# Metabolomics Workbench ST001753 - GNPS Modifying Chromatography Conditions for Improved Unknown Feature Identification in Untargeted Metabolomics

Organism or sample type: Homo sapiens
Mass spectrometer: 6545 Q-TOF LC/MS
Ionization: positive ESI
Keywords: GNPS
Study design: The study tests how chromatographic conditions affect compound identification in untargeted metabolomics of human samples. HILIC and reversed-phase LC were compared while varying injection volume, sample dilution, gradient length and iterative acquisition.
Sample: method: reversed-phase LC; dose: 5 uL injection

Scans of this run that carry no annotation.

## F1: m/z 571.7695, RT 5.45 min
"169.1339","43"
"377.0955","17"
"478.6740","14"
"490.2753","18"
"517.7354","20"
"525.8770","25"
"532.7379","35"
"545.6674","26"
"546.7593","47"
"553.7717","12"
"562.2707","24"
"563.2589","22"
"563.3879","12"
"571.7734","100"

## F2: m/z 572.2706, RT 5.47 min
"110.0710","73"
"126.0541","38"
"185.1634","47"
"273.0687","57"
"302.8345","41"
"415.9536","60"
"493.7083","36"
"547.2533","34"
"552.5878","41"
"553.2624","100"
"557.0707","72"
"557.7559","39"
"562.8201","34"
"572.2696","47"

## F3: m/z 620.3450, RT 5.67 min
"70.0648","3"
"112.0854","2"
"116.0719","1"
"175.1162","3"
"282.1775","2"
"288.2000","2"
"358.2200","5"
"411.2196","1"
"415.2308","3"
"459.2693","1"
"544.7873","2"
"611.8228","2"
"616.2772","2"
"620.3425","100"

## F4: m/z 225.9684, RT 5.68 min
"84.0811","5"
"101.0560","9"
"109.0257","4"
"110.0255","7"
"117.0564","100"
"129.1015","20"
"144.0403","23"
"145.0546","15"
"165.8966","5"
"183.0832","6"
"184.8594","7"

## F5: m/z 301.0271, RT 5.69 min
"110.0720","24"
"130.0643","99"
"164.8762","41"
"166.8872","19"
"186.0069","25"
"194.8802","27"
"197.0739","18"
"211.0126","35"
"213.9928","100"
"214.9906","24"
"216.0035","25"
"232.0033","77"
"254.8265","26"
"258.0262","21"

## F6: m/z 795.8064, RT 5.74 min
"107.9681","3"
"175.1194","7"
"264.1025","4"
"574.2861","3"
"648.2936","3"
"684.7708","6"
"702.7849","4"
"713.6093","4"
"755.7530","4"
"765.9042","6"
"778.6827","3"
"786.7986","20"
"787.3121","12"
"795.8096","100"

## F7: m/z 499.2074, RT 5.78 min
"145.0147","30"
"158.0826","20"
"166.0864","20"
"233.0737","43"
"277.0962","15"
"310.0107","19"
"390.8198","19"
"427.1829","23"
"435.7520","42"
"446.6921","21"
"453.1983","100"
"453.7442","33"
"454.2068","40"
"455.6982","41"

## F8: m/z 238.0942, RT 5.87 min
"59.0720","25"
"122.0482","27"
"130.0280","34"
"136.0695","54"
"139.0312","88"
"151.0112","100"
"163.8298","24"
"163.9774","50"
"166.0389","49"
"169.0464","77"
"202.0673","27"
"222.9175","44"
"223.0687","34"
"238.0964","73"

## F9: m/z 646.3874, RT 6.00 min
"43.0548","4"
"166.0594","3"
"175.1207","3"
"512.7137","3"
"521.2058","5"
"546.2686","4"
"571.2676","3"
"592.3050","5"
"615.7693","3"
"617.2822","5"
"623.2754","4"
"627.7554","5"
"637.2723","6"
"646.3867","100"

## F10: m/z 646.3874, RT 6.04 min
"64.0158","19"
"115.1219","9"
"246.1075","8"
"271.1709","8"
"391.0371","9"
"483.2038","12"
"512.1938","19"
"568.9174","10"
"578.1349","8"
"611.8647","10"
"615.4336","8"
"617.2723","9"
"631.2617","10"
"646.3877","100"

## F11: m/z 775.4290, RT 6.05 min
"70.0659","8"
"342.1090","15"
"406.1978","7"
"664.2366","4"
"675.7430","4"
"686.1996","5"
"704.7018","5"
"749.3863","5"
"756.5295","10"
"757.7535","6"
"761.1751","6"
"767.0702","20"
"768.4828","5"
"775.4362","100"

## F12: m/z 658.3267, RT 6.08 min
"70.0649","65"
"118.1206","35"
"148.0938","100"
"215.0979","55"
"313.1107","26"
"445.9212","35"
"500.2496","63"
"560.2560","23"
"580.8055","23"
"627.2595","52"
"629.3442","34"
"630.3097","23"
"649.3527","22"
"651.3420","60"

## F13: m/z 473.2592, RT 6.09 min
"74.0614","41"
"129.0982","38"
"130.1049","58"
"143.0508","46"
"170.0623","44"
"229.1306","44"
"372.9375","39"
"419.7241","56"
"426.8452","54"
"436.3345","34"
"440.2525","49"
"441.7992","100"
"463.2216","42"
"465.7417","79"

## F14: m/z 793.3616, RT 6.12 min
"254.1117","76"
"413.8921","24"
"415.0166","9"
"439.1771","43"
"594.5806","46"
"654.3003","32"
"702.0907","8"
"728.8123","30"
"752.6374","72"
"772.7047","100"
"779.6546","95"
"779.7506","6"

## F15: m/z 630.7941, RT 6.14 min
"116.0678","93"
"120.0816","100"
"159.1118","40"
"243.1325","29"
"306.6668","37"
"310.1404","31"
"348.1555","33"
"384.6696","46"
"419.2299","41"
"558.1949","82"
"592.9518","71"
"600.0720","53"
"603.7933","33"
"612.8137","28"

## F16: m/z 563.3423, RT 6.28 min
"115.0541","24"
"158.0854","34"
"159.0804","100"
"175.1151","24"
"202.1113","24"
"203.1066","34"
"421.6672","22"
"426.1982","26"
"453.7419","31"
"480.9673","16"
"481.0370","18"
"527.7426","17"
"545.7671","17"
"546.3027","17"

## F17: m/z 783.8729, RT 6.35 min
"96.9359","26"
"126.0891","16"
"501.1844","26"
"538.3206","18"
"653.6147","26"
"718.2974","15"
"719.3445","28"
"726.9360","27"
"727.3640","27"
"747.0783","30"
"766.7831","17"
"772.2969","27"
"774.8765","21"
"783.8703","100"

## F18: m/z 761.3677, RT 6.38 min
"72.0815","79"
"159.0855","53"
"406.1778","43"
"430.2392","55"
"537.6727","60"
"558.2259","44"
"564.7875","61"
"606.2736","94"
"734.9691","57"
"735.2816","96"
"736.3427","70"
"739.3505","100"
"745.3329","68"
"755.8316","81"

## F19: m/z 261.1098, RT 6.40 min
"55.9346","60"
"58.9610","98"
"81.0316","65"
"97.0261","45"
"117.9590","63"
"124.9975","42"
"155.8754","42"
"160.0721","65"
"161.0953","100"
"186.8544","46"
"198.9457","77"
"214.8410","57"
"215.1378","60"
"230.9889","63"

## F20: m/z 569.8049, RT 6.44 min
"86.0965","4"
"150.1025","12"
"151.1049","1"
"165.0763","1"
"175.1183","6"
"178.0970","12"
"179.0998","1"
"271.1758","1"
"336.1823","2"
"364.1763","3"
"493.2191","2"
"560.8013","1"
"561.2994","1"
"569.8033","100"

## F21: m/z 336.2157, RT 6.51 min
"97.0646","16"
"110.0697","16"
"124.9910","18"
"161.1328","19"
"168.0523","9"
"189.0429","8"
"205.0119","9"
"207.0269","17"
"267.0958","21"
"278.0756","24"
"286.8927","9"
"304.0133","11"
"318.2005","16"
"336.2153","100"

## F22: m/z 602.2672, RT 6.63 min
"129.0159","14"
"192.1170","10"
"203.0654","12"
"301.1170","31"
"301.1503","24"
"302.1238","15"
"337.1404","8"
"394.1460","5"
"411.1499","6"
"412.1555","14"
"430.1869","7"
"571.0992","5"
"584.3330","5"
"602.2662","100"

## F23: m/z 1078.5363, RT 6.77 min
"626.1899","5"
"937.3729","5"
"976.5462","25"
"1016.5469","10"
"1021.3354","10"
"1030.1725","6"
"1030.5167","6"
"1036.0112","4"
"1036.1459","13"
"1038.3557","9"
"1047.1912","6"
"1058.0920","16"
"1065.7078","9"
"1078.5378","100"

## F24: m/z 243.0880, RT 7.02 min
"51.9401","41"
"67.0523","30"
"77.0038","89"
"84.9621","100"
"109.9019","46"
"137.0943","40"
"147.9948","37"
"166.8667","55"
"167.8602","29"
"173.9841","61"
"183.0797","28"
"198.0624","84"
"224.9953","32"
"243.0878","80"

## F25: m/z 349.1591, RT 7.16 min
"115.9582","38"
"155.0530","36"
"158.0563","47"
"173.0594","22"
"219.1701","32"
"235.0002","29"
"256.7943","24"
"271.0203","43"
"271.1072","100"
"289.1179","43"
"289.2876","50"
"304.1929","25"
"314.1196","30"
"332.1911","22"

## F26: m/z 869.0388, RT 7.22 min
"187.1427","17"
"215.1400","13"
"344.1802","24"
"345.1817","8"
"457.2617","18"
"585.2635","18"
"585.7664","12"
"718.7908","16"
"719.2932","19"
"719.7847","18"
"797.6476","9"
"854.3737","7"
"863.6907","8"
"869.0345","100"

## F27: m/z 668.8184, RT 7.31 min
"70.0635","38"
"86.0976","67"
"102.0533","100"
"223.1065","77"
"229.1213","48"
"233.0961","77"
"279.0919","35"
"366.1349","39"
"529.7478","39"
"539.2696","35"
"594.2327","48"
"612.2922","76"
"613.3110","41"
"615.7130","35"

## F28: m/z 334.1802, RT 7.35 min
"43.0176","100"
"58.0420","64"
"88.9779","57"
"113.0959","62"
"146.0927","48"
"162.0547","89"
"169.0839","74"
"174.0919","93"
"184.1322","51"
"190.0839","63"
"190.1057","56"
"206.0777","58"
"246.0856","74"
"250.9947","94"

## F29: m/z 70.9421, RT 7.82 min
"41.0399","19"
"43.0192","7"
"44.0504","29"
"44.0653","4"
"53.9399","100"
"55.9315","9"
"56.0492","7"
"70.9419","80"

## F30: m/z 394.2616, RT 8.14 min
"57.0346","20"
"135.0781","49"
"145.0854","28"
"159.0755","64"
"176.1018","100"
"209.1149","96"
"210.1185","56"
"219.1733","65"
"237.0410","31"
"257.1132","23"
"268.0150","33"
"282.1216","19"
"303.0714","25"
"376.2471","29"

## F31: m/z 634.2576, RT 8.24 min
"70.0634","27"
"169.0999","42"
"171.1095","41"
"193.0502","33"
"195.0825","36"
"224.1031","40"
"317.1193","29"
"345.1408","49"
"465.1829","30"
"508.7155","45"
"564.7056","41"
"599.2250","32"
"616.2506","65"
"634.2601","100"

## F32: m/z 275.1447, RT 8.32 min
"57.0710","17"
"91.0530","20"
"119.0823","20"
"149.0565","16"
"158.9760","100"
"177.0982","21"
"191.1019","12"
"199.0381","11"
"201.0490","26"
"201.8644","11"
"233.1274","24"
"246.8465","14"
"247.1301","15"
"256.8735","18"

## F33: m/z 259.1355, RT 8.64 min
"71.0850","22"
"84.9370","16"
"91.0519","16"
"119.0866","18"
"154.8964","13"
"158.9743","17"
"164.8725","100"
"165.8722","46"
"180.8674","16"
"184.8605","28"
"194.8786","14"
"213.1382","20"
"230.9402","21"
"241.1308","31"

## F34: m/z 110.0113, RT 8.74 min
"42.0414","12"
"55.0544","6"
"56.0583","15"
"56.9637","9"
"66.0181","7"
"68.9817","100"
"82.0644","9"
"93.0506","5"
"104.9997","8"

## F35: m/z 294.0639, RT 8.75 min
"66.0180","10"
"70.0668","17"
"100.0826","18"
"109.0664","10"
"152.1156","10"
"164.0550","11"
"178.0966","10"
"181.0420","17"
"185.0951","100"
"194.0576","15"
"209.0823","57"
"248.2407","11"
"253.0710","11"
"258.1952","9"

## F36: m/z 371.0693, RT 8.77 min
"73.0464","5"
"100.9571","8"
"105.0703","7"
"129.0532","7"
"137.0468","7"
"185.0925","6"
"227.1814","5"
"243.0088","7"
"243.0299","7"
"245.0264","100"
"246.0274","8"
"273.0358","12"
"286.0539","33"
"338.9188","6"

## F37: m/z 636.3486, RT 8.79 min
"167.0821","17"
"275.0655","100"
"319.1515","22"
"339.0258","14"
"349.0619","34"
"377.2502","17"
"422.0030","20"
"498.8258","15"
"506.0609","15"
"554.9882","22"
"558.9456","18"
"568.1193","31"
"589.9141","18"
"618.2562","16"

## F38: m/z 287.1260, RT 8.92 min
"97.0580","14"
"111.0165","9"
"120.0708","10"
"155.8470","9"
"164.8633","100"
"165.8618","14"
"166.8786","19"
"173.9944","8"
"180.8580","16"
"180.8904","9"
"184.8511","27"
"195.0337","12"
"212.8471","9"
"227.1690","10"

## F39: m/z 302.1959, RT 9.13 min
"55.0559","65"
"97.0271","65"
"121.0991","47"
"137.0972","50"
"165.8738","57"
"166.8736","74"
"169.0042","63"
"200.8820","89"
"201.0507","64"
"212.7905","63"
"217.0867","100"
"266.2797","46"
"271.1280","82"
"271.8892","76"

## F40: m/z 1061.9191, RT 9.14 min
"138.0540","17"
"726.1967","22"
"879.7050","16"
"927.2491","21"
"987.9391","20"
"988.4330","36"
"1004.1548","31"
"1018.3950","36"
"1019.6852","25"
"1024.0140","23"
"1039.0336","25"
"1049.2902","36"
"1052.5509","22"
"1061.9143","100"

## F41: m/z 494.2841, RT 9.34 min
"126.0630","58"
"127.0761","68"
"142.9378","68"
"227.0609","49"
"247.1277","56"
"265.1049","100"
"323.2284","65"
"338.0943","55"
"391.2337","73"
"406.9147","72"
"408.2653","49"
"435.1225","70"
"475.7731","59"
"477.0326","48"

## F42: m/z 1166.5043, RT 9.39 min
"143.0319","6"
"226.0761","4"
"583.2537","100"
"584.2527","73"
"585.2570","11"
"1152.3975","7"
"1166.5034","40"

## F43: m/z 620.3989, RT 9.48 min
"133.0873","23"
"181.1208","11"
"224.9229","19"
"236.9490","11"
"331.0562","11"
"339.1794","11"
"403.2261","11"
"444.2837","14"
"444.3672","43"
"559.9794","12"
"560.2942","11"
"576.1241","11"
"599.3217","14"
"620.3940","100"

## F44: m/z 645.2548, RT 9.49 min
"221.1366","11"
"266.1772","11"
"294.9373","21"
"345.0737","9"
"347.0957","100"
"348.0931","16"
"369.1048","9"
"380.3042","11"
"452.3647","10"
"467.0308","9"
"469.3625","10"
"470.3600","11"
"542.0317","11"
"645.2507","22"

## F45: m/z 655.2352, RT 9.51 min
"133.0813","61"
"142.9330","67"
"177.1141","100"
"256.0967","36"
"295.6847","63"
"303.1687","50"
"316.0952","42"
"398.8795","63"
"421.2021","39"
"444.3087","48"
"451.1502","83"
"470.9673","51"
"518.9893","74"
"551.8921","37"

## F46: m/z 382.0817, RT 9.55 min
"69.0704","72"
"85.0272","44"
"89.0578","32"
"119.0839","24"
"123.1180","50"
"181.0075","68"
"207.9944","35"
"213.1612","25"
"237.1129","40"
"252.1082","67"
"258.0426","60"
"295.1441","30"
"364.1858","33"
"382.0786","100"

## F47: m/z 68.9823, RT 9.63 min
"40.0137","41"
"41.0392","100"

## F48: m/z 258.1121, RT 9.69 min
"43.0549","27"
"51.9414","29"
"68.0612","11"
"72.9369","27"
"84.9381","21"
"135.8737","23"
"136.8781","15"
"141.0911","12"
"164.8734","100"
"181.8981","18"
"184.8625","35"
"194.1636","13"
"198.0872","20"
"258.1129","25"

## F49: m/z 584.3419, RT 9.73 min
"64.9768","44"
"171.1135","42"
"177.1122","33"
"211.1317","55"
"262.1278","33"
"299.1349","44"
"323.9674","63"
"373.2713","45"
"404.7611","32"
"468.2107","96"
"486.2253","100"
"538.0531","32"
"553.2775","33"
"568.2363","62"

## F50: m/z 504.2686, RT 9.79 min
"121.1025","24"
"207.0448","25"
"217.0312","34"
"244.0746","41"
"244.9541","18"
"271.1116","17"
"305.1826","26"
"309.2174","56"
"351.1921","20"
"382.0451","20"
"468.2056","28"
"486.2233","40"
"486.2733","22"
"504.2659","100"

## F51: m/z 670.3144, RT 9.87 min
"137.0610","31"
"164.9182","29"
"185.0746","26"
"310.1405","44"
"314.1537","26"
"397.0280","34"
"467.0331","31"
"498.2797","25"
"558.9957","25"
"595.2106","46"
"620.2189","27"
"638.2294","35"
"652.2897","44"
"670.3065","100"

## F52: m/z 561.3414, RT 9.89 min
"232.8840","37"
"239.1257","76"
"247.0981","32"
"249.1851","34"
"251.0965","93"
"254.0090","65"
"307.2358","58"
"385.3025","100"
"406.1891","30"
"422.1825","50"
"444.2665","33"
"451.7477","39"
"511.1775","30"
"515.1978","60"

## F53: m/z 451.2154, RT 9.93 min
"64.9787","69"
"89.0575","75"
"121.1024","59"
"162.1364","100"
"184.0710","40"
"195.1371","68"
"225.1481","67"
"231.1704","36"
"235.0985","50"
"243.0456","37"
"279.1752","41"
"372.2492","50"
"382.9370","35"
"399.2088","36"

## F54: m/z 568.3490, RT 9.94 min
"79.0556","61"
"94.0405","100"
"120.9628","81"
"166.0851","55"
"240.0944","49"
"356.2923","100"
"375.2615","65"
"392.2807","83"
"393.2699","47"
"407.1220","44"
"451.1911","79"
"468.2103","48"
"485.7507","72"
"551.1902","55"

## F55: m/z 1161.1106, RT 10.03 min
"147.0762","25"
"416.2130","42"
"702.3375","21"
"1099.2987","20"
"1137.6752","19"
"1154.1134","20"
"1155.6217","29"
"1158.3018","31"
"1158.4587","22"
"1158.6746","20"
"1159.0063","28"
"1159.4320","20"
"1159.5100","27"
"1161.1224","100"

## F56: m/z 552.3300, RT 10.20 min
"104.1072","87"
"171.0986","24"
"181.1564","25"
"184.0739","25"
"231.1214","21"
"290.1529","25"
"324.2613","23"
"327.1941","30"
"363.0939","37"
"377.1707","78"
"454.2572","32"
"479.7305","24"
"535.2020","30"
"552.3304","100"

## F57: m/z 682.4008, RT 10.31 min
"139.1486","37"
"207.0965","46"
"265.1908","66"
"294.2830","37"
"369.1673","59"
"435.3237","100"
"453.2954","87"
"463.1953","49"
"471.3491","56"
"514.1087","50"
"614.1711","42"
"616.1741","52"
"631.0994","50"
"664.2883","48"

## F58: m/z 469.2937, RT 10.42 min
"80.9455","50"
"141.0689","70"
"142.0947","100"
"147.1160","91"
"149.0587","47"
"163.1420","48"
"171.1166","67"
"181.1234","48"
"204.1077","53"
"237.1422","59"
"300.1257","62"
"321.1812","75"
"323.1422","44"
"406.2921","51"

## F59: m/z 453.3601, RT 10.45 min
"91.0554","44"
"95.0842","51"
"123.0307","48"
"149.0033","31"
"155.0442","27"
"210.1833","100"
"236.1976","45"
"246.1939","32"
"274.0246","51"
"293.2095","31"
"295.2167","29"
"305.2366","43"
"371.2872","38"
"388.9340","36"

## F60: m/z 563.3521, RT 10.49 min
"104.1074","89"
"237.0517","51"
"240.0527","39"
"285.1113","33"
"289.1588","49"
"386.3252","39"
"387.1156","46"
"441.1031","44"
"478.2477","26"
"481.3644","33"
"500.9584","27"
"518.1620","25"
"545.3472","89"
"563.3503","100"
